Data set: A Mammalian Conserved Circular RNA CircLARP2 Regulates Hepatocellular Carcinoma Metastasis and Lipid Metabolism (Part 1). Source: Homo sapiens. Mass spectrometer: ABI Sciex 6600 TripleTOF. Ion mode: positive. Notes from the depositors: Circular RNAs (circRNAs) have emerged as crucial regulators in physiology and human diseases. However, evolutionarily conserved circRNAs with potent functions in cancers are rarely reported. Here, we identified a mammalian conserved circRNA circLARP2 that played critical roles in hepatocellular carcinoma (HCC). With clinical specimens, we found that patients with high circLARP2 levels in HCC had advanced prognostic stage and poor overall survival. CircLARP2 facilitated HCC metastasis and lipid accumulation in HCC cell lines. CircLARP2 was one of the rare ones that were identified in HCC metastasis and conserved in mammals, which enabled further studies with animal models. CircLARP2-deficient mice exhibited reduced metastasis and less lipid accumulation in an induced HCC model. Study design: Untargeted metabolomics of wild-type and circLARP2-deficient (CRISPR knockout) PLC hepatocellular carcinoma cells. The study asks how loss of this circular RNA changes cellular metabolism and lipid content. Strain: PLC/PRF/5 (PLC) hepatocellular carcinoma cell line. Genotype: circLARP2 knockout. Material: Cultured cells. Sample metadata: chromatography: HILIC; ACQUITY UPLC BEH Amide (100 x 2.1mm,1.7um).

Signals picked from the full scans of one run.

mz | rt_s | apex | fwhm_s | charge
684.098 | 334 | 8.2e3 | 3 | -
771.165 | 334 | 7.2e3 | 3 | -
795.130 | 334 | 6.5e3 | 2 | -
742.140 | 334 | 6.4e3 | 3 | -
594.107 | 334 | 6.3e3 | 3 | -
389.988 | 334 | 4.8e3 | 4 | -
747.157 | 334 | 4.3e3 | 2 | -
589.100 | 334 | 4.1e3 | 5 | -
174.010 | 334 | 4.1e3 | 4 | -
590.061 | 334 | 3.9e3 | 3 | -
97.028 | 334 | 3.7e3 | 4 | -
343.026 | 334 | 3.6e3 | 5 | -
213.016 | 334 | 3.4e3 | 4 | -
376.047 | 334 | 3.4e3 | 3 | -
502.031 | 334 | 3.3e3 | 5 | -
367.043 | 334 | 3.0e3 | 7 | -
239.981 | 334 | 2.8e3 | 4 | -
613.062 | 334 | 2.7e3 | 4 | -
278.959 | 334 | 2.4e3 | 4 | -
188.175 | 334 | 2.2e3 | 6 | -
119.010 | 334 | 2.1e3 | 4 | -
507.097 | 334 | 1.4e4 | 3 | 1
773.210 | 334 | 1.2e4 | 3 | 1
618.126 | 334 | 8.4e3 | 4 | 1
842.208 | 334 | 6.3e3 | 5 | -
302.062 | 334 | 4.9e3 | 4 | -
678.150 | 334 | 4.9e3 | 4 | -
789.177 | 334 | 4.3e3 | 2 | -
261.021 | 334 | 4.0e3 | 5 | -
525.097 | 334 | 3.8e3 | 3 | -
612.045 | 334 | 3.1e3 | 4 | -
729.155 | 334 | 2.7e3 | 2 | -
746.218 | 335 | 8.8e3 | 3 | -
303.041 | 335 | 5.4e3 | 6 | -
591.123 | 335 | 5.4e3 | 6 | -
541.094 | 335 | 4.7e3 | 4 | -
702.159 | 335 | 4.4e3 | 4 | 1
376.113 | 335 | 4.4e3 | 5 | -
388.048 | 335 | 4.3e3 | 4 | -
521.054 | 335 | 3.2e3 | 2 | -
68.049 | 335 | 2.7e3 | 6 | -
488.139 | 335 | 2.2e3 | 6 | -
899.264 | 335 | 2.2e3 | 3 | -
593.169 | 336 | 1.9e4 | 4 | 1
941.292 | 336 | 1.3e4 | 3 | 1
289.100 | 336 | 1.0e4 | 5 | -
369.070 | 336 | 8.5e3 | 6 | 1
420.075 | 336 | 7.5e3 | 8 | -
504.059 | 336 | 5.9e3 | 5 | -
480.104 | 336 | 4.7e3 | 6 | -
410.028 | 336 | 4.7e3 | 4 | -
522.122 | 336 | 4.2e3 | 6 | -
531.108 | 336 | 3.7e3 | 5 | 1
657.111 | 336 | 3.1e3 | 4 | -
675.171 | 336 | 2.8e3 | 5 | -
642.136 | 336 | 2.7e3 | 5 | -
716.126 | 336 | 2.5e3 | 3 | 1
804.213 | 337 | 1.6e4 | 3 | 1
114.065 | 337 | 1.4e4 | 6 | -
309.048 | 337 | 1.1e4 | 7 | -
158.028 | 337 | 6.7e3 | 5 | -
613.207 | 337 | 6.2e3 | 5 | -
411.092 | 337 | 5.8e3 | 5 | 1
393.031 | 337 | 5.8e3 | 7 | -
820.188 | 337 | 5.2e3 | 3 | 1
591.223 | 337 | 4.0e3 | 5 | -
766.256 | 337 | 2.8e3 | 3 | -
454.153 | 337 | 2.7e3 | 4 | -
466.160 | 337 | 2.7e3 | 4 | -
153.585 | 337 | 2.6e3 | 5 | -
744.277 | 337 | 2.2e3 | 4 | -
894.199 | 337 | 2.0e3 | 3 | -
651.164 | 337 | 1.9e4 | 5 | 1
323.080 | 337 | 8.4e3 | 5 | 1
131.672 | 337 | 7.6e3 | 6 | -
957.266 | 337 | 6.0e3 | 3 | 1
514.086 | 337 | 5.1e3 | 5 | -
546.080 | 337 | 4.9e3 | 6 | -
504.120 | 337 | 4.8e3 | 4 | -
462.098 | 337 | 4.7e3 | 4 | -
700.312 | 337 | 3.9e3 | 5 | 1
588.100 | 337 | 3.7e3 | 4 | -
717.191 | 337 | 3.3e3 | 4 | -
476.131 | 337 | 2.8e3 | 4 | -
330.140 | 337 | 2.6e3 | 8 | -
657.168 | 337 | 2.2e3 | 5 | -
175.499 | 337 | 2.1e3 | 4 | -
289.096 | 338 | 1.2e4 | 6 | -
667.137 | 338 | 6.6e3 | 4 | -
435.047 | 338 | 4.0e3 | 3 | 1
564.144 | 338 | 3.4e3 | 5 | 1
87.054 | 338 | 3.1e3 | 5 | -
790.241 | 338 | 2.9e3 | 3 | -
361.036 | 338 | 2.6e3 | 4 | -
301.099 | 338 | 2.2e3 | 4 | -
392.077 | 338 | 2.1e3 | 4 | -
416.196 | 339 | 1.9e4 | 5 | -
569.243 | 339 | 6.7e3 | 5 | -
547.262 | 339 | 6.6e3 | 5 | -
198.022 | 339 | 5.4e3 | 6 | -
340.042 | 339 | 3.2e3 | 5 | -
216.021 | 339 | 3.1e3 | 5 | -
298.026 | 339 | 1.3e4 | 5 | 1
282.001 | 339 | 5.7e3 | 3 | -
475.036 | 339 | 2.3e3 | 4 | -
280.025 | 339 | 2.2e3 | 5 | -
301.138 | 339 | 2.1e3 | 11 | -
202.971 | 339 | 2.1e3 | 5 | -
186.994 | 340 | 1.9e4 | 5 | 1
315.162 | 340 | 7.4e3 | 4 | -
321.985 | 340 | 5.2e3 | 5 | -
226.986 | 340 | 3.6e3 | 4 | -
337.144 | 341 | 1.7e4 | 3 | 1
120.101 | 341 | 5.6e3 | 20 | -
158.115 | 341 | 4.6e3 | 5 | -
162.025 | 341 | 3.4e3 | 5 | -
353.116 | 341 | 2.3e3 | 3 | -
275.057 | 341 | 7.1e3 | 3 | -
140.041 | 341 | 3.9e3 | 5 | -
357.061 | 341 | 3.4e3 | 3 | -
297.042 | 341 | 3.0e3 | 2 | -
268.012 | 341 | 2.5e3 | 3 | -
323.213 | 342 | 1.5e4 | 5 | -
265.111 | 342 | 1.3e4 | 12 | -
125.020 | 342 | 1.2e4 | 5 | -
328.031 | 342 | 6.0e3 | 3 | -
411.032 | 342 | 5.5e3 | 2 | -
204.125 | 342 | 4.5e3 | 7 | -
303.063 | 342 | 4.4e3 | 5 | -
144.046 | 342 | 3.7e3 | 11 | -
141.984 | 342 | 3.4e3 | 3 | -
334.187 | 342 | 3.3e3 | 6 | 1
140.995 | 342 | 3.0e3 | 5 | -
265.108 | 343 | 1.3e4 | 8 | -
103.038 | 343 | 1.2e4 | 5 | -
102.091 | 343 | 9.2e3 | 5 | -
203.139 | 343 | 8.7e3 | 5 | -
345.197 | 343 | 8.7e3 | 5 | 1
161.615 | 343 | 7.5e3 | 5 | -
609.125 | 343 | 5.8e3 | 7 | -
123.054 | 343 | 4.8e3 | 12 | -
444.100 | 343 | 4.6e3 | 3 | -
552.072 | 343 | 3.9e3 | 6 | 1
324.221 | 343 | 3.6e3 | 3 | -
478.180 | 343 | 2.2e3 | 3 | -
200.068 | 343 | 1.2e4 | 6 | -
247.138 | 343 | 1.1e4 | 6 | -
468.087 | 343 | 8.8e3 | 8 | 1
387.068 | 343 | 8.7e3 | 6 | 1
528.109 | 343 | 5.3e3 | 7 | 1
1041.819 | 343 | 3.4e3 | 3 | 3
369.222 | 343 | 3.0e3 | 5 | -
693.107 | 343 | 2.7e3 | 6 | 1
101.035 | 343 | 2.4e3 | 5 | -
299.049 | 343 | 2.2e3 | 10 | -
170.118 | 344 | 9.6e3 | 5 | -
321.040 | 344 | 8.6e3 | 11 | 1
325.129 | 344 | 7.7e3 | 4 | 1
669.149 | 344 | 4.8e3 | 6 | 1
640.130 | 344 | 4.3e3 | 5 | 2
1049.141 | 344 | 4.2e3 | 5 | -
458.120 | 344 | 3.9e3 | 5 | 1
255.095 | 344 | 2.8e3 | 19 | -
810.187 | 344 | 2.8e3 | 6 | -
211.106 | 344 | 2.4e3 | 8 | -
341.106 | 344 | 2.3e3 | 4 | -
763.629 | 344 | 2.3e3 | 5 | 2
728.184 | 345 | 1.7e4 | 6 | 1
142.046 | 345 | 1.6e4 | 11 | 1
263.072 | 345 | 1.5e4 | 5 | 1
180.002 | 345 | 1.0e4 | 16 | 1
462.080 | 345 | 9.0e3 | 8 | 1
170.116 | 345 | 8.6e3 | 6 | -
869.225 | 345 | 6.6e3 | 4 | 1
466.168 | 345 | 5.8e3 | 5 | -
295.100 | 345 | 4.9e3 | 6 | -
609.132 | 345 | 4.7e3 | 4 | -
834.149 | 345 | 3.3e3 | 5 | 1
1049.471 | 345 | 3.2e3 | 5 | -
750.164 | 345 | 2.9e3 | 5 | 1
710.647 | 345 | 2.8e3 | 4 | 2
497.189 | 345 | 2.7e3 | 3 | -
211.102 | 345 | 2.5e3 | 11 | -
440.088 | 345 | 2.3e3 | 9 | -
175.118 | 345 | 9.9e3 | 4 | -
334.134 | 345 | 8.0e3 | 5 | -
84.043 | 345 | 7.2e3 | 11 | -
569.616 | 345 | 3.9e3 | 4 | 2
603.120 | 345 | 3.3e3 | 9 | -
574.125 | 345 | 3.2e3 | 5 | -
581.122 | 345 | 2.3e3 | 7 | -
519.176 | 345 | 2.2e3 | 3 | -
261.104 | 345 | 2.2e3 | 4 | -
476.132 | 346 | 8.0e3 | 4 | 1
299.170 | 346 | 5.5e3 | 11 | -
356.119 | 346 | 5.2e3 | 6 | -
597.151 | 346 | 4.4e3 | 6 | 1
317.107 | 346 | 3.6e3 | 6 | -
737.184 | 346 | 2.6e3 | 6 | -
403.225 | 346 | 2.5e3 | 5 | -
286.988 | 346 | 2.0e3 | 4 | -
295.127 | 347 | 6.3e3 | 6 | 1
166.085 | 347 | 5.4e3 | 4 | -
330.137 | 347 | 4.6e3 | 5 | -
317.110 | 347 | 3.3e3 | 9 | -
314.067 | 348 | 1.5e4 | 5 | 1
596.146 | 348 | 6.0e3 | 7 | -
325.145 | 348 | 5.5e3 | 4 | -
501.147 | 348 | 4.8e3 | 8 | 1
685.321 | 348 | 4.6e3 | 5 | 1
166.082 | 348 | 3.8e3 | 6 | -
455.108 | 348 | 1.9e4 | 7 | 1
219.069 | 348 | 1.1e4 | 7 | -
663.341 | 348 | 9.8e3 | 5 | 1
375.233 | 348 | 6.9e3 | 9 | 1
464.107 | 348 | 6.5e3 | 6 | 1
510.150 | 348 | 3.6e3 | 5 | 1
152.068 | 348 | 3.2e3 | 8 | -
407.161 | 348 | 3.1e3 | 3 | -
369.109 | 348 | 2.9e3 | 6 | -
432.058 | 349 | 1.6e4 | 4 | -
151.046 | 349 | 1.6e4 | 6 | 1
314.069 | 349 | 1.4e4 | 6 | 1
641.356 | 349 | 8.5e3 | 3 | 1
582.096 | 349 | 6.4e3 | 5 | -
714.135 | 349 | 5.7e3 | 4 | 1
323.068 | 349 | 4.1e3 | 4 | -
360.110 | 349 | 3.9e3 | 9 | 1
189.003 | 349 | 3.6e3 | 6 | -
442.124 | 349 | 2.5e3 | 6 | -
230.123 | 349 | 2.3e3 | 25 | -
330.044 | 349 | 2.2e3 | 6 | -
420.142 | 349 | 2.1e3 | 6 | -
573.099 | 350 | 1.6e4 | 4 | 1
306.993 | 350 | 6.8e3 | 4 | -
476.225 | 350 | 6.3e3 | 4 | 1
213.062 | 350 | 6.0e3 | 7 | -
441.059 | 350 | 5.0e3 | 3 | -
112.075 | 350 | 4.7e3 | 7 | -
98.983 | 350 | 3.9e3 | 4 | -
288.118 | 350 | 3.0e3 | 6 | -
235.044 | 350 | 3.0e3 | 5 | -
448.031 | 350 | 2.1e3 | 4 | -
920.477 | 351 | 1.6e4 | 5 | 1
898.497 | 351 | 1.5e4 | 4 | 1
185.103 | 351 | 8.6e3 | 6 | 1
460.739 | 351 | 6.2e3 | 4 | 2
482.725 | 351 | 5.9e3 | 6 | 2
187.105 | 351 | 5.3e3 | 6 | -
471.731 | 351 | 5.2e3 | 6 | 2
246.106 | 351 | 5.0e3 | 6 | -
345.138 | 351 | 4.7e3 | 9 | 1
942.456 | 351 | 4.3e3 | 6 | 1
217.115 | 351 | 2.6e3 | 5 | -
471.083 | 351 | 2.4e3 | 7 | -
553.243 | 351 | 2.1e3 | 7 | 2
288.202 | 352 | 1.0e4 | 10 | -
185.101 | 352 | 8.7e3 | 4 | 1
70.065 | 352 | 4.9e3 | 8 | -
204.121 | 352 | 4.8e3 | 33 | -
261.043 | 352 | 3.7e3 | 10 | -
359.190 | 352 | 3.2e3 | 5 | -
250.092 | 352 | 2.9e3 | 18 | -
543.118 | 352 | 2.8e3 | 6 | -
680.822 | 352 | 2.7e3 | 5 | 2
985.530 | 352 | 2.5e3 | 5 | 1
195.977 | 352 | 2.2e3 | 12 | -
76.039 | 352 | 1.6e4 | 8 | -
399.142 | 352 | 1.5e4 | 15 | 1
402.081 | 352 | 9.1e3 | 6 | -
776.418 | 352 | 7.4e3 | 3 | 2
355.151 | 352 | 4.7e3 | 34 | 1
274.091 | 352 | 4.2e3 | 4 | -
307.095 | 352 | 3.9e3 | 6 | -
347.095 | 352 | 2.2e3 | 9 | -
96.054 | 352 | 2.1e3 | 6 | -
138.065 | 353 | 9.3e3 | 6 | -
256.092 | 353 | 8.3e3 | 7 | 1
116.069 | 353 | 3.8e3 | 11 | -
374.201 | 353 | 3.4e3 | 4 | -
258.111 | 353 | 2.3e3 | 8 | -
378.150 | 353 | 2.2e3 | 8 | -
90.054 | 354 | 1.3e4 | 6 | -
396.183 | 354 | 5.1e3 | 5 | 1
206.052 | 354 | 4.3e3 | 8 | -
72.043 | 354 | 3.1e3 | 5 | -
385.168 | 354 | 2.4e3 | 4 | -
283.126 | 355 | 1.8e4 | 4 | 1
157.060 | 355 | 1.3e4 | 15 | 1
110.070 | 355 | 1.0e4 | 9 | -
231.143 | 355 | 5.7e3 | 5 | -
436.228 | 355 | 5.0e3 | 7 | 1
240.095 | 355 | 3.8e3 | 5 | -
206.055 | 355 | 3.4e3 | 13 | -
160.106 | 355 | 2.7e3 | 5 | -
359.237 | 355 | 2.6e3 | 7 | -
468.125 | 355 | 2.6e3 | 5 | -
299.100 | 355 | 2.5e3 | 4 | -
205.065 | 355 | 2.4e3 | 10 | -
609.166 | 355 | 2.3e3 | 4 | -
175.117 | 356 | 1.8e4 | 10 | 1
111.054 | 356 | 5.3e3 | 11 | -
601.789 | 356 | 3.8e3 | 6 | 2
327.087 | 356 | 3.5e3 | 6 | -
435.234 | 356 | 3.4e3 | 7 | -
685.282 | 356 | 3.4e3 | 8 | 1
257.122 | 356 | 2.6e3 | 5 | -
234.088 | 356 | 2.3e3 | 7 | -
384.087 | 356 | 2.1e3 | 4 | -
260.196 | 356 | 2.0e3 | 10 | -
381.076 | 356 | 1.3e4 | 4 | 1
471.203 | 356 | 7.7e3 | 7 | 1
176.090 | 356 | 7.3e3 | 10 | 1
194.102 | 356 | 4.0e3 | 10 | -
843.657 | 356 | 4.0e3 | 4 | -
1065.313 | 356 | 3.4e3 | 4 | -
272.123 | 356 | 2.8e3 | 5 | -
276.118 | 356 | 2.4e3 | 5 | -
487.175 | 356 | 2.2e3 | 7 | -
600.378 | 356 | 2.1e3 | 7 | -
241.094 | 356 | 2.1e3 | 4 | -
1048.826 | 357 | 1.8e4 | 5 | 2
1054.572 | 357 | 1.7e4 | 6 | 1
1054.318 | 357 | 1.5e4 | 5 | 2
1049.574 | 357 | 1.1e4 | 5 | -
1055.072 | 357 | 8.9e3 | 5 | -
1048.573 | 357 | 8.4e3 | 5 | -
1059.815 | 357 | 7.6e3 | 5 | 2
1054.072 | 357 | 6.7e3 | 5 | -
239.111 | 357 | 4.8e3 | 6 | -
843.860 | 357 | 4.4e3 | 4 | -
266.075 | 357 | 4.0e3 | 5 | -
1059.564 | 357 | 3.6e3 | 5 | 2
844.058 | 357 | 3.1e3 | 5 | -
839.461 | 357 | 2.9e3 | 6 | -
844.257 | 357 | 2.6e3 | 3 | -
839.662 | 357 | 2.6e3 | 4 | -
1066.063 | 357 | 2.5e3 | 4 | -
227.137 | 357 | 2.4e3 | 6 | -
1058.316 | 357 | 2.4e3 | 4 | 2
839.264 | 357 | 2.3e3 | 4 | -
1064.062 | 357 | 2.2e3 | 4 | -
630.355 | 357 | 2.1e3 | 4 | -
1071.052 | 357 | 2.1e3 | 4 | 2
200.101 | 357 | 2.1e3 | 7 | -
351.186 | 358 | 6.1e3 | 9 | -
345.222 | 358 | 3.9e3 | 9 | -
316.221 | 358 | 2.7e3 | 6 | -
227.140 | 358 | 2.4e3 | 9 | -
492.257 | 358 | 2.1e3 | 14 | -
244.094 | 359 | 6.9e3 | 6 | 1
72.080 | 359 | 4.6e3 | 25 | -
467.222 | 359 | 2.5e3 | 6 | -
86.059 | 360 | 1.6e4 | 6 | -
385.253 | 360 | 5.8e3 | 10 | 1
69.033 | 360 | 5.5e3 | 6 | -
328.112 | 360 | 5.4e3 | 7 | -
547.170 | 360 | 3.7e3 | 6 | -
321.057 | 360 | 3.4e3 | 5 | -
811.388 | 360 | 3.2e3 | 6 | -
487.211 | 360 | 2.7e3 | 5 | -
582.267 | 360 | 2.5e3 | 10 | -
366.137 | 360 | 2.4e3 | 5 | -
359.201 | 360 | 2.3e3 | 6 | -
68.049 | 360 | 2.2e3 | 7 | -
173.091 | 361 | 7.8e3 | 5 | 1
155.973 | 361 | 3.2e3 | 7 | -
120.100 | 361 | 3.1e3 | 14 | -
384.148 | 361 | 3.0e3 | 5 | -
196.071 | 361 | 2.3e3 | 8 | -
218.185 | 361 | 2.2e3 | 23 | -
274.186 | 361 | 7.6e3 | 6 | -
581.284 | 361 | 5.0e3 | 6 | 2
375.231 | 361 | 4.3e3 | 8 | -
554.772 | 361 | 2.3e3 | 4 | 2
565.762 | 361 | 2.1e3 | 4 | 2
258.109 | 362 | 1.3e4 | 5 | -
329.180 | 362 | 5.0e3 | 5 | -
428.201 | 362 | 3.0e3 | 5 | -
283.125 | 363 | 9.1e3 | 5 | -
210.016 | 363 | 2.7e3 | 10 | -
188.034 | 363 | 1.4e4 | 11 | 1
166.052 | 363 | 8.9e3 | 11 | 1
446.268 | 363 | 7.7e3 | 5 | 1
296.065 | 363 | 5.8e3 | 5 | 1
540.303 | 363 | 2.9e3 | 8 | 2
225.991 | 363 | 2.3e3 | 10 | -
243.132 | 363 | 2.2e3 | 3 | -
83.910 | 364 | 5.8e3 | 187 | -
128.953 | 364 | 3.2e3 | 14 | -
397.161 | 364 | 2.5e3 | 12 | -
204.008 | 364 | 2.5e3 | 11 | -
389.213 | 364 | 2.3e3 | 8 | -
130.049 | 365 | 5.8e3 | 10 | -
182.082 | 365 | 2.2e3 | 7 | -
357.177 | 366 | 2.7e3 | 8 | -
145.670 | 366 | 7.3e3 | 5 | -
60.080 | 366 | 5.3e3 | 5 | -
149.023 | 366 | 3.2e3 | 17 | -
191.039 | 366 | 2.6e3 | 7 | -
